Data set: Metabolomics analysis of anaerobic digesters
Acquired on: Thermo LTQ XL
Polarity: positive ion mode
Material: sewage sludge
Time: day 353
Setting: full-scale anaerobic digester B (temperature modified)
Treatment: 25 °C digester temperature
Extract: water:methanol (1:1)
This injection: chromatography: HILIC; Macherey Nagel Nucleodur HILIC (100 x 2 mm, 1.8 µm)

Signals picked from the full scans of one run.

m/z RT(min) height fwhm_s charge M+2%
434.791 8.19 6.1e4 7 2 -
316.223 8.19 2.8e4 11 - -
114.091 8.19 1.6e4 19 - -
441.307 8.19 1.2e4 19 - -
249.126 8.19 1.1e4 31 - -
445.288 8.21 5.0e4 13 - -
455.753 8.21 2.6e4 12 - -
409.259 8.21 2.4e4 18 - -
470.820 8.21 9.4e3 6 - -
449.796 8.22 1.7e4 6 - -
426.804 8.22 1.4e4 12 - -
419.724 8.22 1.3e4 22 - -
325.073 8.22 1.3e4 13 - -
330.239 8.24 2.8e4 20 - -
81.988 8.24 2.4e4 9 - -
492.833 8.24 1.1e4 6 2 -
482.368 8.24 9.6e3 8 - -
64.015 8.25 2.0e5 35 - -
165.109 8.25 1.1e5 5 - -
166.106 8.25 7.3e4 55 - -
237.123 8.25 3.5e4 11 - -
446.340 8.27 5.9e4 7 2 -
456.804 8.27 4.8e4 6 2 -
448.817 8.27 1.4e4 4 - -
346.234 8.28 2.0e4 26 - -
326.067 8.28 9.4e3 25 - -
268.097 8.30 1.7e4 14 - -
452.202 8.30 9.9e3 8 - -
114.892 8.30 9.3e3 17 - -
458.297 8.31 1.3e4 20 - -
104.107 8.31 1.1e4 22 - -
472.819 8.31 9.8e3 12 - -
164.106 8.33 4.1e4 12 - -
376.321 8.33 2.4e4 10 - -
445.790 8.33 1.8e4 14 - -
126.127 8.33 1.6e4 7 - -
104.992 8.33 1.0e4 49 - -
325.072 8.33 9.4e3 6 - -
466.217 8.33 9.0e3 11 - -
182.031 8.33 8.6e3 27 - -
